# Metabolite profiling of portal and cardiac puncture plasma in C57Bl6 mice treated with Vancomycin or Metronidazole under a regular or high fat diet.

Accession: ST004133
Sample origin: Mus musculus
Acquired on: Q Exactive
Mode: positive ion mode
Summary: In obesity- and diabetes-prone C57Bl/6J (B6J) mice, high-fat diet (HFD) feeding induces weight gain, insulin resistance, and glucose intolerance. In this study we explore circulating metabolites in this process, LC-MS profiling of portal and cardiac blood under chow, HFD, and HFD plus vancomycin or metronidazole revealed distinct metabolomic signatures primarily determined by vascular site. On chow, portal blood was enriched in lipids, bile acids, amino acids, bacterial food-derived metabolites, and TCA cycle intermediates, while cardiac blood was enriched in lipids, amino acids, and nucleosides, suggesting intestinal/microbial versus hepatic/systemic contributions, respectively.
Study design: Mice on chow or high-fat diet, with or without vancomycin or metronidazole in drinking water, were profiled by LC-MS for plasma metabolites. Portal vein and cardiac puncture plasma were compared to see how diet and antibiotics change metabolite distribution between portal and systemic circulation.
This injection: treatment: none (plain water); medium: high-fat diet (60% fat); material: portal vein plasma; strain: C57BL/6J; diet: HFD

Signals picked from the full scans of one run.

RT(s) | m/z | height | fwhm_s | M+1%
383 | 259.073 | 1.7e5 | 3 | -
383 | 478.290 | 1.9e6 | 3 | 30
383 | 191.081 | 4.1e5 | 4 | -
383 | 123.091 | 2.1e5 | 11 | -
383 | 221.090 | 8.0e5 | 3 | -
383 | 204.057 | 4.1e5 | 2 | -
383 | 500.272 | 2.1e5 | 3 | -
383 | 104.061 | 4.3e5 | 2 | -
383 | 455.331 | 1.7e5 | 3 | -
384 | 204.044 | 1.0e6 | 3 | -
384 | 175.086 | 9.2e5 | 3 | 12
384 | 205.047 | 2.9e5 | 2 | -
384 | 167.015 | 2.5e5 | 4 | -
384 | 281.111 | 2.0e5 | 3 | -
384 | 560.324 | 1.0e6 | 6 | 34
384 | 544.167 | 5.1e5 | 4 | -
384 | 121.087 | 2.1e5 | 5 | -
384 | 504.304 | 7.4e5 | 3 | 28
384 | 565.279 | 4.3e5 | 4 | 35
385 | 226.052 | 2.5e6 | 4 | 12
385 | 604.141 | 2.1e6 | 3 | 32
385 | 121.064 | 1.1e6 | 4 | 12
385 | 626.122 | 5.8e5 | 3 | 27
385 | 104.061 | 5.0e5 | 3 | -
385 | 425.078 | 1.8e6 | 4 | 17
385 | 246.015 | 9.1e5 | 6 | -
385 | 203.052 | 6.0e5 | 3 | -
385 | 138.091 | 5.4e5 | 4 | 7
385 | 193.096 | 2.3e5 | 4 | -
385 | 135.101 | 2.3e5 | 16 | -
385 | 496.373 | 1.8e5 | 2 | -
385 | 447.060 | 1.8e5 | 3 | -
385 | 103.053 | 1.7e5 | 5 | -
386 | 308.192 | 1.8e5 | 3 | -
386 | 128.081 | 1.7e5 | 4 | -
386 | 151.096 | 5.1e5 | 16 | -
386 | 202.063 | 7.8e5 | 4 | -
386 | 217.103 | 3.7e5 | 7 | -
386 | 468.306 | 2.4e5 | 3 | 32
386 | 512.464 | 2.1e5 | 3 | 43
387 | 244.226 | 2.8e5 | 3 | -
387 | 272.231 | 2.9e5 | 2 | -
387 | 264.050 | 5.4e5 | 3 | 15
387 | 277.174 | 2.8e5 | 4 | -
387 | 315.135 | 5.3e5 | 3 | 20
387 | 500.272 | 2.6e5 | 3 | -
387 | 475.223 | 1.7e5 | 4 | -
388 | 441.279 | 3.5e5 | 3 | -
388 | 443.295 | 1.5e6 | 4 | -
388 | 385.376 | 3.1e5 | 3 | -
388 | 220.135 | 2.8e5 | 3 | -
388 | 476.272 | 8.9e5 | 3 | 26
388 | 427.324 | 4.2e5 | 2 | -
389 | 762.459 | 4.8e5 | 3 | 54
389 | 120.080 | 1.4e6 | 4 | -
389 | 617.349 | 5.4e5 | 2 | -
389 | 639.331 | 6.7e5 | 3 | 40
389 | 444.298 | 3.8e5 | 4 | -
389 | 77.293 | 2.8e5 | 3 | -
389 | 661.313 | 1.9e5 | 2 | 27
390 | 353.142 | 8.6e5 | 4 | 22
390 | 367.268 | 2.1e5 | 5 | -
390 | 618.352 | 2.0e5 | 2 | -
390 | 409.288 | 2.1e6 | 6 | 23
390 | 264.194 | 2.2e5 | 3 | -
390 | 90.275 | 2.0e5 | 4 | -
390 | 171.148 | 5.7e5 | 17 | -
391 | 156.101 | 4.6e5 | 5 | -
391 | 449.282 | 1.7e6 | 5 | 21
391 | 272.206 | 8.1e5 | 5 | -
391 | 141.000 | 2.6e5 | 6 | -
391 | 218.047 | 1.7e5 | 4 | -
391 | 114.066 | 1.2e6 | 1 | -
391 | 102.127 | 1.2e6 | 8 | -
391 | 146.153 | 3.4e5 | 3 | -
391 | 106.823 | 3.3e5 | 5 | -
392 | 100.111 | 7.4e5 | 3 | 13
392 | 214.154 | 4.5e5 | 6 | 30
392 | 128.106 | 3.8e5 | 7 | -
392 | 254.196 | 1.7e5 | 5 | -
392 | 394.182 | 6.3e5 | 5 | 25
392 | 167.153 | 3.5e5 | 18 | -
392 | 101.070 | 7.5e5 | 17 | -
392 | 124.086 | 5.1e5 | 18 | -
392 | 90.976 | 4.5e5 | 8 | -
392 | 427.276 | 4.4e5 | 3 | -
393 | 115.069 | 8.6e5 | 1 | -
393 | 102.127 | 1.2e6 | 4 | -
393 | 399.305 | 7.2e5 | 3 | 22
393 | 240.179 | 2.1e5 | 4 | -
394 | 115.063 | 3.2e5 | 1 | -
394 | 396.179 | 2.3e5 | 5 | -
394 | 158.153 | 1.9e5 | 3 | -
394 | 217.103 | 1.7e5 | 5 | -
394 | 200.073 | 5.8e5 | 3 | 9
394 | 201.068 | 6.3e5 | 3 | 10
394 | 160.132 | 2.5e5 | 3 | -
394 | 115.069 | 2.2e6 | 3 | 7
394 | 289.045 | 3.4e5 | 3 | -
395 | 115.063 | 5.7e5 | 2 | -
395 | 227.124 | 2.5e6 | 3 | 9
395 | 790.566 | 2.3e6 | 2 | 47
395 | 115.069 | 2.0e6 | 3 | 2
395 | 790.603 | 7.4e5 | 3 | 44
395 | 520.330 | 6.4e5 | 4 | 32
395 | 376.164 | 6.0e5 | 4 | 23
395 | 467.241 | 3.6e5 | 2 | 23
395 | 86.071 | 2.8e5 | 3 | -
395 | 456.402 | 2.3e5 | 2 | -
395 | 489.222 | 7.6e5 | 3 | 31
395 | 249.105 | 7.4e5 | 3 | 8
395 | 454.386 | 1.7e5 | 3 | 29
396 | 604.350 | 5.1e5 | 5 | 32
396 | 74.096 | 2.4e6 | 2 | -
396 | 766.568 | 2.1e6 | 3 | 53
396 | 173.070 | 4.1e5 | 3 | 12
397 | 415.300 | 3.7e5 | 3 | 20
397 | 86.948 | 1.9e5 | 1 | -
398 | 86.949 | 9.0e5 | 1 | -
398 | 89.617 | 2.7e5 | 2 | -
398 | 89.615 | 1.9e5 | 2 | -
398 | 794.598 | 1.8e6 | 7 | 53
399 | 792.582 | 1.1e6 | 3 | 48
399 | 797.616 | 3.8e5 | 4 | 22
399 | 794.560 | 3.0e5 | 4 | 57
399 | 249.059 | 2.1e5 | 3 | -
399 | 146.059 | 2.0e5 | 3 | -
399 | 87.173 | 4.5e5 | 2 | -
399 | 159.091 | 4.1e5 | 4 | -
400 | 87.171 | 4.4e5 | 3 | -
400 | 792.545 | 2.8e5 | 3 | 58
400 | 87.060 | 2.4e6 | 2 | -
400 | 796.612 | 9.0e5 | 4 | -
400 | 87.396 | 5.5e5 | 1 | -
400 | 227.078 | 1.7e5 | 3 | -
400 | 234.068 | 9.3e5 | 3 | 10
400 | 195.639 | 4.3e5 | 3 | -
401 | 87.398 | 2.0e6 | 1 | -
401 | 428.371 | 8.6e5 | 3 | 28
401 | 798.589 | 5.3e5 | 5 | 46
401 | 778.531 | 3.6e5 | 3 | 32
401 | 769.549 | 2.6e5 | 3 | -
401 | 426.355 | 2.1e6 | 3 | 24
401 | 87.508 | 1.8e6 | 2 | -
402 | 742.570 | 5.8e5 | 3 | 53
402 | 768.546 | 5.1e5 | 3 | -
402 | 87.174 | 1.6e6 | 3 | -
402 | 87.173 | 9.9e5 | 3 | -
402 | 87.508 | 2.6e6 | 3 | -
402 | 770.561 | 6.0e5 | 4 | -
402 | 787.520 | 5.8e5 | 3 | -
402 | 87.619 | 4.8e5 | 3 | -
402 | 754.531 | 4.1e5 | 4 | -
402 | 87.733 | 2.5e5 | 3 | -
402 | 196.897 | 2.1e5 | 3 | -
402 | 196.646 | 5.9e5 | 2 | -
402 | 787.535 | 3.2e5 | 2 | -
402 | 787.499 | 1.9e5 | 2 | -
402 | 360.147 | 1.8e5 | 1 | -
403 | 84.282 | 1.7e6 | 1 | -
403 | 787.694 | 2.5e5 | 3 | -
403 | 84.393 | 1.5e6 | 1 | -
403 | 87.622 | 5.3e5 | 3 | -
403 | 84.505 | 3.5e5 | 1 | -
403 | 771.566 | 2.7e5 | 4 | -
403 | 399.355 | 2.0e5 | 1 | -
403 | 771.599 | 1.8e5 | 4 | -
403 | 84.507 | 1.4e6 | 2 | -
403 | 117.065 | 4.0e5 | 3 | -
403 | 193.095 | 1.9e5 | 1 | -
404 | 209.091 | 3.1e5 | 2 | -
404 | 755.534 | 1.7e5 | 4 | -
404 | 424.339 | 5.6e5 | 4 | 13
404 | 84.617 | 3.5e5 | 5 | -
404 | 87.509 | 1.3e6 | 2 | -
405 | 84.617 | 5.2e5 | 5 | -
405 | 84.059 | 2.1e5 | 5 | -
405 | 84.730 | 2.1e5 | 4 | -
405 | 84.507 | 2.2e6 | 4 | -
405 | 184.072 | 1.4e6 | 12 | 10
405 | 84.619 | 1.1e6 | 2 | -
405 | 84.505 | 9.8e5 | 3 | -
405 | 189.639 | 8.1e5 | 5 | 17
405 | 761.652 | 1.9e5 | 4 | -
405 | 189.890 | 2.9e5 | 5 | -
405 | 270.216 | 1.8e5 | 3 | -
405 | 159.923 | 1.7e5 | 4 | -
405 | 178.133 | 2.0e5 | 3 | -
405 | 124.999 | 1.7e5 | 3 | -
406 | 769.551 | 2.3e5 | 4 | 86
406 | 760.502 | 4.5e5 | 4 | -
406 | 744.548 | 1.8e6 | 3 | 45
406 | 744.584 | 1.8e6 | 3 | 43
407 | 746.563 | 1.3e6 | 4 | 47
407 | 400.339 | 2.7e6 | 3 | 25
407 | 730.532 | 2.0e6 | 3 | 48
407 | 748.577 | 6.1e5 | 3 | 61
407 | 774.629 | 3.8e5 | 5 | -
407 | 425.284 | 2.1e5 | 4 | -
407 | 81.393 | 2.0e5 | 3 | -
